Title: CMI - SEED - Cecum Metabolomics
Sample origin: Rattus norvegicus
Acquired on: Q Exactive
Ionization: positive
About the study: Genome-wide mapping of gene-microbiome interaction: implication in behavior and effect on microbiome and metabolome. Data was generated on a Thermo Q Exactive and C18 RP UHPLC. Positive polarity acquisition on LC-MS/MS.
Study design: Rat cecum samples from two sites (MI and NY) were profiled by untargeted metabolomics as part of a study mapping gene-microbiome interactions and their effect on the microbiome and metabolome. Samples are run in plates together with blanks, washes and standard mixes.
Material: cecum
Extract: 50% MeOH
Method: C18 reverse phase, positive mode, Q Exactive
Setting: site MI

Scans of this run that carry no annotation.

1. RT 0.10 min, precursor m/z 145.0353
78.997;2%
84.960;23%
97.008;9%
102.971;2%
121.966;15%
122.019;100%
145.035;2%

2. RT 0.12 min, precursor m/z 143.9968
83.930;3%
84.960;100%
97.008;10%
102.948;6%
102.970;14%
119.951;3%
120.023;32%
120.981;4%
121.966;4%
122.019;46%

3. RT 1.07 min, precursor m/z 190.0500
95.060;7%
96.080;3%
131.155;3%
167.049;4%
190.050;100%

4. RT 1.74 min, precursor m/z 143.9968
78.997;3%
84.960;100%
97.008;12%
102.013;2%
102.970;15%
117.070;2%
120.024;37%
120.981;5%
121.965;5%
122.019;57%

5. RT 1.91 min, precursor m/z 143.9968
78.997;2%
84.960;100%
97.007;13%
102.970;19%
117.070;2%
120.024;45%
120.981;3%
121.966;8%
122.019;55%
125.986;2%

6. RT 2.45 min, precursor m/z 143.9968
56.965;2%
78.997;9%
84.960;100%
97.008;20%
102.013;8%
102.970;16%
120.024;60%
120.981;7%
121.966;18%
122.019;65%

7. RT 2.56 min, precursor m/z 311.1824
61.963;2%
117.904;2%
194.116;2%
263.159;10%
281.106;2%
293.170;18%
307.289;2%
311.181;100%

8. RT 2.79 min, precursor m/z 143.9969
78.997;9%
84.960;100%
97.008;23%
102.013;4%
102.970;18%
103.955;4%
120.023;65%
120.981;4%
121.966;26%
122.019;79%

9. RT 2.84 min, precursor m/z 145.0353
62.929;5%
84.960;12%
97.008;8%
103.955;2%
121.966;25%
122.019;100%

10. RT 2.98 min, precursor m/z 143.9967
60.958;4%
62.930;3%
78.997;9%
84.960;100%
97.007;24%
102.970;14%
103.956;3%
120.023;64%
121.966;30%
122.019;92%

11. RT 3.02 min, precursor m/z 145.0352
62.930;5%
84.960;11%
97.008;7%
103.054;2%
103.956;2%
104.009;4%
105.070;5%
121.966;27%
122.019;100%

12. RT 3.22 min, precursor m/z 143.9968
60.958;7%
62.929;7%
84.960;100%
97.008;22%
102.013;8%
102.970;12%
117.070;7%
120.024;70%
121.966;42%
122.019;83%

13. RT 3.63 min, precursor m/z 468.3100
72.989;4%
110.071;94%
156.077;100%
266.136;5%
468.305;55%

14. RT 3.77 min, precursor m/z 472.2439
50.039;4%
51.913;4%
180.102;100%
182.162;4%
242.014;4%
303.169;29%
347.160;20%

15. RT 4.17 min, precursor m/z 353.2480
133.101;7%
155.086;7%
157.101;22%
159.117;9%
171.117;6%
197.132;6%
211.148;7%
317.227;7%
335.237;28%
353.243;100%

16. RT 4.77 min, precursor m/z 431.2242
81.070;6%
155.098;5%
159.116;5%
161.132;9%
166.022;6%
252.713;6%
273.121;6%
299.053;6%
323.353;5%
431.224;100%

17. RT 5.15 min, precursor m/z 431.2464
75.026;20%
159.117;16%
413.234;31%
431.246;100%

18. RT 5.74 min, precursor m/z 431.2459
134.848;7%
395.223;11%
413.238;97%
431.247;100%

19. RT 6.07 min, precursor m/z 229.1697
210.138;3%
229.170;100%

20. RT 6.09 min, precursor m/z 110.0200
67.054;4%
69.045;2%
72.937;3%
77.999;13%
86.006;2%
87.004;100%
90.948;3%
96.009;9%

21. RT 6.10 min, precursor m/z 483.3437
53.636;2%
91.912;2%
116.651;2%
328.494;2%
483.344;100%

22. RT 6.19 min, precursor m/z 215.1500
71.957;14%
133.927;73%
140.036;17%
151.938;100%

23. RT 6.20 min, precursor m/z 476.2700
95.085;7%
120.966;8%
195.003;8%
313.273;34%
415.223;21%
433.232;100%
434.238;9%
476.276;9%

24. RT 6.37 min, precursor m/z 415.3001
87.870;4%
115.037;39%
141.930;4%
397.310;6%
415.302;100%

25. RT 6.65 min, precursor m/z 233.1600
52.997;18%
55.928;20%
148.112;53%
174.127;100%

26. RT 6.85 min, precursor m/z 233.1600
148.112;46%
162.127;28%
174.128;100%
190.160;22%

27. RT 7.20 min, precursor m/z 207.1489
84.960;99%
102.970;6%
115.964;89%
116.962;5%
125.986;9%
133.975;20%
143.997;34%
148.112;27%
149.060;11%
207.149;100%

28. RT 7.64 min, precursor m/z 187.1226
88.021;8%
122.964;3%
145.101;10%
187.123;100%

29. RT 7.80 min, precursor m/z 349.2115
100.963;6%
159.079;7%
251.021;6%
346.774;7%
349.211;100%

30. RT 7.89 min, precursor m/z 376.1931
237.057;2%
331.135;10%
333.150;20%
335.166;100%
336.170;11%
353.178;3%

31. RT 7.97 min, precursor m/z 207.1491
84.960;11%
115.964;100%
133.975;25%
143.997;3%
148.112;25%
149.060;4%
162.127;4%
165.991;4%
184.002;10%
207.149;95%

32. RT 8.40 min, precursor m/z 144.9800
62.929;19%
103.955;14%
120.965;3%
121.966;100%
144.982;3%

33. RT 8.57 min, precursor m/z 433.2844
152.971;7%
155.029;8%
188.107;30%
203.118;14%
216.140;73%
217.143;7%
231.149;32%
277.866;9%
375.206;25%
433.283;100%

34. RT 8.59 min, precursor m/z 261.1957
190.160;5%
261.196;100%

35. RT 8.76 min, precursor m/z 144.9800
62.929;23%
103.956;13%
121.966;100%
144.982;4%

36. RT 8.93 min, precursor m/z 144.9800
62.929;20%
103.955;15%
120.965;3%
121.966;100%
144.982;4%

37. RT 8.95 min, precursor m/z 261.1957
199.807;6%
261.195;100%

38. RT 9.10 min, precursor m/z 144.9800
62.929;19%
103.955;14%
120.965;3%
121.966;100%
144.982;4%

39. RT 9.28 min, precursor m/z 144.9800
62.929;19%
103.956;13%
121.966;100%
144.982;3%

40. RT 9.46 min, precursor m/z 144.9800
62.929;18%
103.955;14%
120.965;2%
121.966;100%
144.982;5%

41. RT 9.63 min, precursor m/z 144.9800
62.929;18%
103.955;13%
120.965;5%
121.966;100%
122.964;2%
144.982;3%

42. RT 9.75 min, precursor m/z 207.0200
115.964;100%
116.972;3%
133.975;25%
156.991;3%
165.991;10%
184.001;11%

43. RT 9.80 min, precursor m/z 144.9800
62.929;20%
103.955;13%
120.965;3%
121.966;100%
144.982;4%

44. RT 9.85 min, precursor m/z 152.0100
78.999;9%
88.004;100%
89.002;17%
97.009;57%
98.007;6%
100.014;27%
111.020;18%
115.964;23%
133.974;8%
138.980;10%

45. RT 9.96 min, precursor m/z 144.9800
62.929;18%
103.956;13%
120.965;5%
121.966;100%
144.982;5%

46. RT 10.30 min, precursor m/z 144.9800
62.929;18%
103.956;14%
120.965;2%
121.966;100%
144.982;7%

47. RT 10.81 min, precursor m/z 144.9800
62.929;21%
103.955;15%
121.966;100%

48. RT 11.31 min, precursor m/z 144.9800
62.929;21%
103.956;14%
121.966;100%
144.982;3%

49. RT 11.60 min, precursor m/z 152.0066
88.004;100%
97.010;15%
100.014;19%
111.021;18%
115.964;15%
116.994;10%

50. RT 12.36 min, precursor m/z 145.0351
62.929;5%
84.960;12%
97.007;8%
103.956;3%
104.009;3%
121.966;20%
122.019;100%
126.955;3%
